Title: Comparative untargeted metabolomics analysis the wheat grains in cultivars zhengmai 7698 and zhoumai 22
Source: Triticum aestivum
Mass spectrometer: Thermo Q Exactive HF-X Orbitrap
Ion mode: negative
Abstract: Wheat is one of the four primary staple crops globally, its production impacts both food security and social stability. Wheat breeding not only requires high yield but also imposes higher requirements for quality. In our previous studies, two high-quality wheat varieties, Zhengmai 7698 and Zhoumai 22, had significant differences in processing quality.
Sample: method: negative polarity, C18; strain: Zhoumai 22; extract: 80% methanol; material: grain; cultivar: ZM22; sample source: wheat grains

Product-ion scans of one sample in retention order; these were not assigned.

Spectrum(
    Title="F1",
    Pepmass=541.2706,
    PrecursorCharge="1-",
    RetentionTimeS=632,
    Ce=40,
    peaks=[(473.283, 100.00), (300.978, 24.82), (205.163, 9.88), (541.275, 5.38), (457.258, 4.60), (371.041, 3.72), (258.044, 3.35), (411.880, 3.09)]
)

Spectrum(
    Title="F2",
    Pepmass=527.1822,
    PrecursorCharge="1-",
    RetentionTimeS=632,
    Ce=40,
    peaks=[(255.233, 100.00), (459.212, 40.16), (112.985, 38.26), (391.229, 31.05), (300.999, 22.38), (323.225, 14.94), (152.997, 12.65), (300.956, 5.11), (470.302, 3.78), (349.239, 3.62), (467.257, 3.50), (156.898, 3.42), (77.062, 3.30), (391.274, 3.01)]
)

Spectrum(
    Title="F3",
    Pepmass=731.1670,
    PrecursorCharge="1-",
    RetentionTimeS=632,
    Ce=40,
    peaks=[(300.990, 100.00), (255.237, 31.20), (530.101, 16.75), (718.346, 16.22), (375.012, 15.38), (130.030, 15.10)]
)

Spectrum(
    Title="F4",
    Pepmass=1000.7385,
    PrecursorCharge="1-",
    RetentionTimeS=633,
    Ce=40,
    peaks=[(279.233, 100.00), (1000.740, 55.37), (78.958, 13.43), (301.001, 8.62), (152.995, 3.49)]
)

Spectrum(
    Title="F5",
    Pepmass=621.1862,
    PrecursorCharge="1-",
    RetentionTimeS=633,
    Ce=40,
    peaks=[(112.985, 100.00), (349.236, 46.24), (281.247, 41.77), (300.976, 23.38), (248.963, 12.72), (180.975, 10.82), (332.947, 9.25), (293.331, 8.26), (148.104, 7.65), (358.271, 7.25)]
)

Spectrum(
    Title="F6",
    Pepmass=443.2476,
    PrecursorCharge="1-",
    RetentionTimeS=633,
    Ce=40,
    peaks=[(359.154, 100.00), (427.216, 47.71), (443.248, 24.22), (102.956, 19.53), (238.932, 8.23), (112.985, 4.64), (301.012, 3.89), (170.945, 3.58), (159.086, 3.40), (300.968, 3.07), (359.081, 2.62)]
)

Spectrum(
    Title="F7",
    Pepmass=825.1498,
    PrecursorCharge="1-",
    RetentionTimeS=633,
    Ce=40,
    peaks=[(300.969, 100.00), (301.014, 87.84), (710.536, 41.26), (112.985, 39.26), (279.238, 30.57), (460.180, 25.51), (169.109, 23.36), (191.774, 20.02)]
)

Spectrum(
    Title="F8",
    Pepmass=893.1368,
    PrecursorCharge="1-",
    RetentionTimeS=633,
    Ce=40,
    peaks=[(301.005, 100.00), (735.198, 35.89), (376.953, 30.96), (368.145, 30.47), (133.858, 30.44), (568.203, 30.32), (525.776, 29.27)]
)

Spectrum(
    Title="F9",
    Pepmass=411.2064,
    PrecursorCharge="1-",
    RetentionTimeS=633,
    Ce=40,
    peaks=[(411.207, 100.00), (381.196, 13.62), (160.976, 12.50), (214.967, 11.58), (118.965, 7.86), (281.248, 5.59), (214.940, 5.40), (146.961, 5.17), (300.985, 4.08), (361.172, 3.79), (379.181, 3.71), (90.970, 3.37), (383.211, 2.92), (363.185, 2.10), (274.887, 2.00), (206.897, 1.62), (172.975, 1.53), (99.925, 1.39)]
)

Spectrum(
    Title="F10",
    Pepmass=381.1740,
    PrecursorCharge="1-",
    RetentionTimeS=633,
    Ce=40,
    peaks=[(381.175, 100.00), (116.927, 69.43), (99.925, 38.89), (115.920, 23.46), (300.980, 13.44), (100.933, 8.78), (174.957, 4.39), (367.239, 3.52), (149.097, 2.97), (84.938, 2.91), (340.988, 2.72), (63.017, 2.51), (134.856, 2.48), (259.296, 2.46), (118.074, 2.30), (345.142, 2.29)]
)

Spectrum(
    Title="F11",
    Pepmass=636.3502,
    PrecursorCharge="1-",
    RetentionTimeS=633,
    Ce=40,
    peaks=[(214.818, 100.00), (300.981, 29.59), (112.985, 17.85), (214.793, 9.25), (108.928, 9.13)]
)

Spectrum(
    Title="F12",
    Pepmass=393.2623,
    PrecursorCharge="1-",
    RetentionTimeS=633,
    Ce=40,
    peaks=[(325.275, 100.00), (257.239, 64.31), (255.233, 38.67), (89.023, 25.83), (256.237, 22.58), (214.808, 21.42), (281.285, 19.67), (152.996, 11.91), (301.001, 8.93), (221.747, 7.99), (155.001, 6.68), (214.849, 6.30), (214.776, 5.92), (71.049, 5.53), (279.271, 5.36), (352.986, 5.28), (324.966, 4.92)]
)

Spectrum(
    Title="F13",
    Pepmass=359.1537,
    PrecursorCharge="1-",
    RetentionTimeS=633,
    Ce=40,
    peaks=[(359.154, 100.00), (301.009, 3.63), (112.985, 2.88), (357.143, 2.35), (277.077, 2.07), (222.963, 1.89), (217.074, 1.65), (290.993, 1.48), (318.980, 1.34), (342.968, 1.08), (254.989, 1.08), (264.182, 0.98), (65.093, 0.88), (154.995, 0.87)]
)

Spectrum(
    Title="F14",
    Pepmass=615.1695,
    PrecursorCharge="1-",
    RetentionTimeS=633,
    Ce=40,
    peaks=[(300.983, 100.00), (174.957, 47.83), (479.200, 36.13), (411.210, 33.89), (440.053, 21.68)]
)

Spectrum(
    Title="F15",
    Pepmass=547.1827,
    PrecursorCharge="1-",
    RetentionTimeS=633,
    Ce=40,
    peaks=[(214.796, 100.00), (411.209, 89.94), (174.956, 74.27), (146.960, 39.60), (300.987, 30.42), (118.966, 12.27), (358.681, 9.77), (189.906, 8.81), (161.871, 8.29), (226.789, 8.07), (172.947, 8.05), (143.086, 7.86), (124.153, 7.26)]
)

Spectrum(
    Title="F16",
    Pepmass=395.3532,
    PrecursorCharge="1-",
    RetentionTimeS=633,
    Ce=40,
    peaks=[(395.354, 100.00), (367.235, 39.99), (349.348, 34.11), (339.239, 24.34), (281.248, 18.82), (301.000, 15.08), (102.948, 9.39), (190.930, 9.00), (327.289, 6.83), (146.939, 6.73), (337.228, 6.65), (374.997, 5.22), (297.806, 4.90), (279.236, 4.85), (255.311, 4.59), (295.327, 4.26), (307.803, 4.07), (186.836, 4.05)]
)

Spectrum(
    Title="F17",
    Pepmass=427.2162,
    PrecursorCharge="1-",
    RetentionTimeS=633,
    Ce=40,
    peaks=[(427.216, 100.00), (112.984, 29.35), (222.961, 17.21), (301.013, 9.47), (300.969, 9.34), (154.974, 6.73), (290.954, 6.16), (86.986, 5.46), (383.196, 4.14), (311.269, 2.58), (407.010, 2.39), (61.899, 2.15)]
)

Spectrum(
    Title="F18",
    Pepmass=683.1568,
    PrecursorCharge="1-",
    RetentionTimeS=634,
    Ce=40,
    peaks=[(221.745, 100.00), (301.007, 90.81), (300.964, 81.62), (621.878, 53.76), (385.170, 48.70), (633.874, 47.11), (319.849, 46.67), (267.783, 46.16), (57.931, 37.45)]
)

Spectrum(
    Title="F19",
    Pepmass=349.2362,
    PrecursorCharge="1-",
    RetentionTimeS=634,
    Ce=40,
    peaks=[(281.249, 100.00), (349.236, 57.91)]
)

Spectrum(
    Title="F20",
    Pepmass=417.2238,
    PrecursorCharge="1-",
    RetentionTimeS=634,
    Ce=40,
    peaks=[(349.236, 100.00), (281.249, 79.35), (112.985, 58.69), (213.995, 12.83), (300.996, 4.74), (213.969, 3.93), (281.216, 3.28), (349.190, 2.89)]
)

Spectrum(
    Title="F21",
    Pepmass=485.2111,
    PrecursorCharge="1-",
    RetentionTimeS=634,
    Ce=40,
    peaks=[(349.236, 100.00), (112.984, 87.11), (281.249, 73.73), (180.972, 7.48), (301.001, 6.54), (417.231, 4.93), (349.189, 3.37), (281.216, 3.07)]
)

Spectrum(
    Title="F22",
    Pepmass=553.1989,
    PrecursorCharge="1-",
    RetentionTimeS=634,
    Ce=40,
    peaks=[(112.985, 100.00), (349.236, 59.67), (281.249, 46.63), (180.973, 11.85), (417.223, 8.54), (300.998, 6.01), (248.960, 5.90), (485.217, 2.58)]
)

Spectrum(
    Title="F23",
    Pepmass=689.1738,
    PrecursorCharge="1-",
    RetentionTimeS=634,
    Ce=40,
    peaks=[(300.982, 100.00), (112.984, 86.52), (281.253, 42.99), (349.242, 38.38), (248.963, 21.86), (417.223, 17.04), (495.910, 16.72), (485.219, 16.04), (217.019, 15.50), (142.936, 14.83)]
)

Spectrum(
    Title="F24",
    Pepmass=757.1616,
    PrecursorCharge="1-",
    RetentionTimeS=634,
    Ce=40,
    peaks=[(301.004, 100.00), (112.986, 50.15), (711.218, 34.69), (300.961, 27.88), (281.252, 24.04), (318.713, 18.59), (248.963, 17.68), (485.221, 15.33), (152.080, 13.87), (133.853, 13.23)]
)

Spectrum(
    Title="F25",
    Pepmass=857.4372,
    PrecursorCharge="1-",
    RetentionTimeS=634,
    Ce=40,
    peaks=[(301.007, 100.00), (300.966, 38.23), (711.405, 36.45), (281.251, 23.43), (112.985, 20.67), (317.090, 19.78), (233.087, 19.23), (233.116, 15.62), (129.855, 15.56)]
)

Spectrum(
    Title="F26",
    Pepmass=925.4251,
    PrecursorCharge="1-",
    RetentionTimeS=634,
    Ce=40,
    peaks=[(300.992, 100.00), (221.750, 51.56), (349.241, 34.13), (281.254, 29.79), (301.049, 29.57), (301.115, 23.74), (309.983, 22.28), (210.907, 21.52), (812.184, 21.15), (341.787, 20.08), (642.308, 19.71)]
)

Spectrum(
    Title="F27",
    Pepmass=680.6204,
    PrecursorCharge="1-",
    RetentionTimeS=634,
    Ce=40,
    peaks=[(680.620, 100.00), (337.348, 27.83), (383.352, 17.16), (300.999, 14.98), (253.221, 7.58), (335.336, 5.81), (88.040, 4.86), (223.211, 3.93), (479.561, 3.21), (145.043, 3.03), (194.820, 2.85), (211.255, 2.76)]
)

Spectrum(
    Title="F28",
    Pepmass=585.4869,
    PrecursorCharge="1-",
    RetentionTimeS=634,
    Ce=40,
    peaks=[(281.249, 100.00), (585.487, 68.60)]
)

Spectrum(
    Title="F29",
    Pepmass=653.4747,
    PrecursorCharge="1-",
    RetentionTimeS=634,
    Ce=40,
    peaks=[(281.249, 100.00), (349.236, 83.94), (585.485, 35.77), (301.005, 15.34), (399.255, 3.73), (176.787, 3.60), (305.080, 3.40), (535.863, 3.30), (147.852, 3.20), (184.925, 3.13)]
)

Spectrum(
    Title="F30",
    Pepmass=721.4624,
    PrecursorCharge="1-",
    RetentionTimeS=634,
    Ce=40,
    peaks=[(281.249, 100.00), (349.236, 87.55), (301.008, 27.66), (585.496, 20.67), (112.986, 20.61), (300.966, 11.16), (711.522, 10.89), (711.399, 7.57), (225.917, 6.97), (586.584, 5.40), (144.084, 5.27)]
)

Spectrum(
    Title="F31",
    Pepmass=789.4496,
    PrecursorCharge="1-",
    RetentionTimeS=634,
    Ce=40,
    peaks=[(349.235, 100.00), (281.249, 99.85), (112.985, 30.35), (300.976, 16.10), (301.009, 13.62), (585.493, 12.24), (751.321, 11.71), (736.058, 10.47), (133.846, 9.81)]
)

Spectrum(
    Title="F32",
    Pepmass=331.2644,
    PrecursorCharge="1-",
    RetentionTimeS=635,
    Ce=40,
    peaks=[(331.265, 100.00), (300.982, 16.70), (262.997, 7.52), (78.958, 6.05), (290.992, 4.95), (244.987, 4.81), (301.023, 3.94), (287.275, 3.44), (152.037, 2.11), (246.073, 1.88), (310.997, 1.86), (61.976, 1.66)]
)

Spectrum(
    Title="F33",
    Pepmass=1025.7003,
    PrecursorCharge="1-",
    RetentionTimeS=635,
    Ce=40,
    peaks=[(281.248, 100.00), (300.987, 88.62), (349.236, 44.82), (585.488, 39.79), (711.384, 15.49), (287.001, 10.01), (639.744, 8.80), (182.014, 8.72)]
)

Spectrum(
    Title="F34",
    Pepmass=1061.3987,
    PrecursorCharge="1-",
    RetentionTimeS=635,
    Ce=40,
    peaks=[(300.988, 100.00), (710.176, 35.33), (281.251, 18.70), (112.985, 16.38), (349.244, 16.35), (470.506, 13.66), (186.034, 13.33), (378.759, 11.65), (107.918, 11.43), (98.130, 11.13)]
)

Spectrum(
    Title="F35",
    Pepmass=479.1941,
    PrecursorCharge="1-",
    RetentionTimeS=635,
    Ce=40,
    peaks=[(411.206, 100.00), (174.955, 31.08), (301.010, 28.08), (146.961, 25.54), (300.966, 15.84), (118.966, 9.11), (160.977, 8.52), (381.201, 8.08), (281.253, 5.73), (206.898, 5.30), (108.134, 4.79), (71.958, 3.67)]
)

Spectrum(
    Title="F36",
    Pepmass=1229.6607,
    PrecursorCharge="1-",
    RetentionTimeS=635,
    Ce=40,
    peaks=[(300.990, 100.00), (349.235, 36.13), (281.247, 34.99), (710.384, 27.54), (645.660, 11.25), (718.037, 10.85)]
)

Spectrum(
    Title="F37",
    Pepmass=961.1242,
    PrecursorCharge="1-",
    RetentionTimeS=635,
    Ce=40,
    peaks=[(300.990, 100.00), (219.950, 20.67), (653.084, 18.68), (318.179, 18.64), (207.811, 17.80)]
)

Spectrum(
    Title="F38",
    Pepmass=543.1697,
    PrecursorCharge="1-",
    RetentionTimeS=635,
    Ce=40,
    peaks=[(300.990, 100.00), (102.956, 87.40), (339.213, 23.82), (475.296, 19.53), (281.252, 14.05), (349.241, 9.69), (507.145, 9.09), (352.744, 8.71), (383.022, 7.86), (76.036, 7.46)]
)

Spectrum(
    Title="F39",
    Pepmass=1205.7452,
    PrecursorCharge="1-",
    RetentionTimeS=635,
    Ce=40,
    peaks=[(300.976, 100.00), (712.139, 50.15), (833.518, 49.98), (301.018, 32.45), (255.233, 23.49), (279.233, 22.40), (971.635, 16.59), (663.734, 14.05), (103.922, 14.04), (616.402, 13.84), (1027.568, 13.50)]
)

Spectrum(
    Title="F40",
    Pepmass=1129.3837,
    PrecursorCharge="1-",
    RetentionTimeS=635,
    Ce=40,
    peaks=[(300.989, 100.00), (710.559, 30.69), (348.866, 18.87), (112.985, 18.30), (267.291, 17.02), (203.180, 16.46)]
)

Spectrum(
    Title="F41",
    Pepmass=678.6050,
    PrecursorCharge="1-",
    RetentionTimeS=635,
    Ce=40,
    peaks=[(678.608, 100.00), (300.992, 69.87), (221.749, 39.99), (381.343, 19.79), (631.138, 19.68), (136.906, 19.41), (200.030, 18.63), (551.724, 17.36)]
)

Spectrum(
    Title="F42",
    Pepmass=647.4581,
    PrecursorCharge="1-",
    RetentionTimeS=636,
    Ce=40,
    peaks=[(647.458, 100.00), (300.994, 69.58), (281.253, 12.50), (584.802, 8.04), (111.061, 7.98), (237.779, 7.58), (189.878, 7.57), (251.117, 7.54), (635.624, 7.51), (80.061, 7.03), (262.211, 6.51)]
)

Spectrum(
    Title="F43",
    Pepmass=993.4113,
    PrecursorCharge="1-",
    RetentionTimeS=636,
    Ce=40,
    peaks=[(301.012, 100.00), (300.968, 90.14), (712.790, 39.45), (159.114, 30.93), (281.252, 27.54), (349.240, 26.66), (112.985, 25.39), (672.034, 23.77), (495.081, 22.09), (382.441, 21.15), (325.968, 19.18), (224.990, 18.63), (130.051, 17.25)]
)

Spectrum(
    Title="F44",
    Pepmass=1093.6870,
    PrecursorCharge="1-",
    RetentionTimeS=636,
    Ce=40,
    peaks=[(300.989, 100.00), (281.248, 44.56), (349.242, 25.54), (713.086, 20.17), (585.497, 17.52), (506.611, 10.36), (159.062, 9.94), (95.952, 8.90), (656.632, 8.69), (119.052, 8.07), (127.891, 7.76)]
)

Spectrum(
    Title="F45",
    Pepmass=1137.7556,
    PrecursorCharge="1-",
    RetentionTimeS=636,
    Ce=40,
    peaks=[(833.520, 100.00), (300.980, 73.49), (279.236, 28.54), (711.532, 25.05), (255.235, 22.23), (78.958, 21.06), (241.014, 14.56), (152.996, 11.36), (445.910, 9.89), (84.880, 9.55), (883.745, 9.46), (399.038, 9.45), (112.847, 9.44), (304.680, 9.10), (223.003, 8.72), (184.188, 8.48)]
)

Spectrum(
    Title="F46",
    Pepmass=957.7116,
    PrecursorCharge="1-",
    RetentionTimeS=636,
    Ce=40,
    peaks=[(281.249, 100.00), (585.485, 54.25), (349.240, 45.56), (300.962, 38.89), (301.016, 38.09), (300.914, 14.90), (489.537, 14.56), (743.320, 11.25), (336.851, 10.47), (711.429, 10.03), (153.112, 9.23)]
)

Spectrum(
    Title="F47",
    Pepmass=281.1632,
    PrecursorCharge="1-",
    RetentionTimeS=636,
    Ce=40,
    peaks=[(281.249, 100.00), (281.216, 3.81), (281.199, 2.95), (281.158, 1.06), (281.181, 0.85)]
)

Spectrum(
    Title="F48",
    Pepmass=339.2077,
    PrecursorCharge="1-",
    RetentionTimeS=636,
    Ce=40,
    peaks=[(339.206, 100.00), (281.249, 24.39), (300.976, 9.06), (183.014, 6.81), (298.999, 2.11), (334.401, 1.98), (202.996, 1.79), (64.094, 1.60)]
)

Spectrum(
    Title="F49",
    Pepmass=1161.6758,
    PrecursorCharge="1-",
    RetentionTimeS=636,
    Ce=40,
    peaks=[(281.249, 100.00), (300.971, 73.63), (301.033, 50.20), (349.239, 42.77), (221.748, 29.42), (625.135, 25.93), (585.493, 22.51), (411.844, 17.54), (460.165, 17.53), (168.870, 15.69)]
)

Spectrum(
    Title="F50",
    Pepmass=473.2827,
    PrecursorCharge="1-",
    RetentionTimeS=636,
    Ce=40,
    peaks=[(473.283, 100.00), (205.159, 12.95), (457.251, 5.79), (300.998, 2.38), (267.119, 0.70)]
)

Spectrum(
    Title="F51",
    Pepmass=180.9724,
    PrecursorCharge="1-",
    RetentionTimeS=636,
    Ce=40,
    peaks=[(112.985, 100.00), (149.008, 3.08), (101.024, 2.10)]
)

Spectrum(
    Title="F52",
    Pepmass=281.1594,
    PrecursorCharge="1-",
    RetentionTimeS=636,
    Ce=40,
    peaks=[(281.249, 100.00), (281.216, 3.85), (281.201, 3.09), (281.294, 0.98), (281.158, 0.95), (281.179, 0.82), (281.329, 0.51)]
)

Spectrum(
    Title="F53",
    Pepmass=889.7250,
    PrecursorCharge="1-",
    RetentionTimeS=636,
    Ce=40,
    peaks=[(300.970, 100.00), (281.252, 97.31), (301.014, 68.90), (585.497, 62.26), (710.273, 42.04), (375.924, 27.17), (207.921, 23.74), (437.228, 22.50), (400.007, 21.85), (158.938, 21.13), (131.176, 19.48)]
)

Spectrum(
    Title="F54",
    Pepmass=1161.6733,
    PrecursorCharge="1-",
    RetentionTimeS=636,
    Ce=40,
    peaks=[(300.996, 100.00), (281.251, 49.46), (349.241, 35.69), (710.369, 18.53), (838.196, 16.19), (752.142, 15.69), (378.414, 14.42), (89.048, 12.67)]
)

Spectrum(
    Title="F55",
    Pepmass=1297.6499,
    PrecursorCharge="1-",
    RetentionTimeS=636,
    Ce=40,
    peaks=[(214.789, 100.00), (300.987, 26.93), (281.250, 18.12), (267.285, 9.31), (700.786, 8.72), (121.949, 8.42), (240.096, 7.49), (167.079, 7.46), (96.036, 7.27)]
)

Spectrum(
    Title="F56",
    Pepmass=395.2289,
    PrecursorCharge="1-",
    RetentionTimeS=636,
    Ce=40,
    peaks=[(395.229, 100.00), (349.348, 55.98), (367.234, 35.31), (339.239, 27.20), (214.765, 17.61), (281.253, 16.48), (214.805, 13.89), (190.930, 8.41), (102.948, 7.69), (279.237, 6.67), (146.939, 6.16), (221.759, 5.81), (365.223, 4.90), (78.958, 4.41), (300.977, 4.27), (173.968, 4.07), (222.090, 3.93), (136.924, 3.56)]
)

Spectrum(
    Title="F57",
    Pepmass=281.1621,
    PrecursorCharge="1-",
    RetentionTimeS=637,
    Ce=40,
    peaks=[(281.249, 100.00), (281.216, 3.97), (281.199, 2.45), (281.178, 1.28)]
)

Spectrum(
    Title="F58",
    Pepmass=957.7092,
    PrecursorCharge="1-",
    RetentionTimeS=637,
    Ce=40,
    peaks=[(300.980, 100.00), (281.248, 64.60), (712.452, 33.35), (585.495, 30.79), (349.242, 16.35), (899.774, 12.32), (69.886, 11.82), (247.942, 11.76), (623.275, 11.08), (282.698, 10.54), (130.987, 10.21)]
)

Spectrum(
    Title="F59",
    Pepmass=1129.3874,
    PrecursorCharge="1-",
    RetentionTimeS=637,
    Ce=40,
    peaks=[(301.001, 100.00), (713.882, 19.53), (713.740, 16.98), (275.239, 8.92), (121.137, 8.39)]
)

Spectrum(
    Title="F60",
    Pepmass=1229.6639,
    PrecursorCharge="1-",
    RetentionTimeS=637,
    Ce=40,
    peaks=[(300.997, 100.00), (711.646, 23.33), (281.249, 21.58), (711.522, 20.25), (349.236, 11.82), (341.809, 11.38), (783.907, 10.71), (630.443, 10.53), (328.045, 9.14)]
)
